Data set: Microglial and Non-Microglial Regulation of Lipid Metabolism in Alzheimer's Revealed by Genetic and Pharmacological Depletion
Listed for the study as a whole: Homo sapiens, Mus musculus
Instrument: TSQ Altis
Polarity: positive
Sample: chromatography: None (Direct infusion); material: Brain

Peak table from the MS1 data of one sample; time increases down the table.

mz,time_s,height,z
627.9,15,4.6e5,-
897.8,15,3.8e5,-
578.3,16,7.8e5,-
756.2,16,6.5e5,-
528.9,16,5.9e5,-
801.1,16,4.8e5,-
675.8,16,6.2e5,-
811.7,16,5.3e5,-
555.9,16,4.7e5,-
914.8,16,3.6e5,-
636.8,17,5.9e5,-
866.5,17,5.1e5,-
761.9,17,5.0e5,-
555.4,17,4.8e5,-
733.9,17,4.8e5,-
974.4,17,4.6e5,1
878.4,17,4.5e5,-
953.4,17,4.0e5,-
519.9,17,3.8e5,-
676.2,17,7.8e5,-
759.3,17,7.1e5,-
529.6,17,6.2e5,-
611.3,17,5.1e5,-
638.0,17,4.5e5,-
866.9,17,4.5e5,-
515.6,17,4.5e5,-
924.3,17,4.4e5,-
885.8,17,3.6e5,-
984.6,17,3.6e5,-
979.5,17,3.5e5,-
522.4,18,2.3e6,-
803.5,18,9.8e5,-
786.2,18,5.2e5,-
662.6,18,5.0e5,-
973.7,18,4.7e5,-
623.6,18,4.6e5,-
622.5,18,4.5e5,-
967.2,18,4.5e5,-
881.9,18,3.9e5,-
619.9,18,3.8e5,-
704.1,18,6.8e5,-
967.7,18,5.5e5,-
638.9,18,4.8e5,-
645.9,18,4.5e5,-
862.4,18,4.3e5,-
912.0,18,4.0e5,-
957.8,18,3.8e5,-
523.0,19,1.6e6,-
922.6,19,5.4e5,1
600.7,19,5.2e5,-
928.6,19,4.5e5,-
810.0,19,4.4e5,-
719.0,19,4.3e5,-
860.8,19,4.0e5,-
963.1,19,3.8e5,-
858.2,19,3.5e5,-
604.8,19,6.5e5,-
717.2,19,4.9e5,-
534.0,19,4.7e5,-
727.0,19,4.7e5,-
666.2,19,4.4e5,-
655.9,19,4.3e5,-
934.5,19,4.0e5,-
962.0,19,3.9e5,-
679.5,20,1.1e6,-
908.1,20,5.9e5,-
856.7,20,4.2e5,-
750.9,20,4.2e5,-
802.8,20,6.4e5,-
516.4,21,1.5e6,-
567.4,21,5.8e5,-
953.2,21,5.6e5,-
577.1,21,4.7e5,-
626.7,21,4.4e5,-
956.8,21,4.3e5,-
890.3,21,4.1e5,-
625.8,21,3.7e5,-
612.7,21,7.8e5,1
944.7,21,6.4e5,-
556.4,21,6.2e5,-
958.9,21,3.6e5,-
951.7,22,8.1e5,-
951.0,22,7.7e5,-
638.3,22,6.1e5,-
601.1,22,5.3e5,-
844.5,22,5.5e5,-
721.7,23,4.9e5,-
702.8,23,4.6e5,-
855.2,23,4.3e5,-
584.0,23,4.3e5,-
869.0,23,4.0e5,-
624.0,23,3.9e5,-
917.5,23,3.7e5,-
599.5,23,5.7e5,-
674.9,23,5.3e5,-
534.4,23,4.7e5,-
777.8,23,4.3e5,-
913.9,23,4.3e5,-
836.4,23,4.2e5,-
610.4,24,8.8e5,-
824.5,24,7.5e5,-
609.7,24,5.8e5,-
783.8,24,5.7e5,-
823.6,24,5.4e5,-
793.0,24,5.3e5,-
653.0,24,5.2e5,-
510.9,24,4.4e5,-
970.8,24,4.3e5,-
893.8,24,4.1e5,1
622.9,24,3.7e5,-
978.7,24,3.7e5,-
763.4,24,1.1e6,-
994.8,24,5.3e5,-
882.9,24,4.3e5,-
939.4,24,4.1e5,-
667.0,24,4.1e5,-
864.8,24,3.9e5,-
522.7,25,1.4e6,-
652.5,25,7.9e5,1
757.3,25,6.0e5,-
747.6,25,5.5e5,-
851.8,25,5.0e5,-
880.8,25,5.0e5,1
666.0,25,4.4e5,-
925.7,25,4.3e5,-
808.1,25,4.2e5,-
586.8,25,4.2e5,-
528.5,25,4.2e5,-
918.6,25,4.0e5,-
861.6,25,3.8e5,-
987.6,25,3.8e5,-
647.0,25,3.7e5,-
964.9,25,3.6e5,-
822.6,25,7.5e5,-
749.6,25,5.9e5,-
944.2,25,5.5e5,-
618.8,25,5.2e5,-
839.8,25,5.1e5,-
909.9,25,4.8e5,-
902.3,25,4.0e5,-
719.4,26,1.0e6,-
718.4,26,7.7e5,-
508.8,26,5.6e5,-
663.5,26,5.6e5,-
578.0,26,5.2e5,-
720.0,26,5.0e5,-
830.4,26,4.9e5,-
870.4,26,4.0e5,-
970.0,26,3.8e5,-
997.6,26,3.7e5,-
617.4,26,2.0e6,1
616.6,26,1.2e6,-
725.6,26,7.9e5,-
676.2,26,5.3e5,-
958.6,26,5.2e5,-
959.7,26,5.1e5,-
536.6,26,5.0e5,-
836.0,26,5.0e5,-
932.7,26,4.7e5,-
648.4,26,4.5e5,-
778.8,26,4.5e5,-
957.5,26,4.1e5,-
976.5,26,3.8e5,-
989.7,26,3.5e5,-
585.4,27,8.7e5,-
733.5,27,8.5e5,-
625.5,27,6.3e5,-
920.6,27,5.9e5,1
509.8,27,5.6e5,-
998.6,27,3.8e5,-
885.8,27,3.6e5,-
760.5,27,1.7e6,-
554.3,27,5.8e5,-
985.7,27,3.7e5,-
578.6,28,1.0e6,-
579.4,28,7.3e5,-
731.3,28,6.5e5,-
910.5,28,5.0e5,-
704.2,28,4.7e5,-
876.9,28,4.3e5,-
712.5,28,7.8e5,-
868.5,28,5.7e5,-
891.5,28,4.4e5,-
535.6,28,4.4e5,-
940.6,28,4.0e5,-
594.3,29,7.8e5,-
600.1,29,6.2e5,-
511.8,29,5.2e5,-
720.5,29,4.8e5,-
907.4,29,4.7e5,-
881.1,29,4.4e5,-
977.7,29,3.6e5,-
865.4,29,3.6e5,-
620.3,29,8.6e5,-
621.4,29,8.1e5,-
867.5,29,5.5e5,-
633.7,29,5.4e5,-
729.9,29,4.7e5,-
786.0,29,4.5e5,-
655.1,29,3.9e5,-
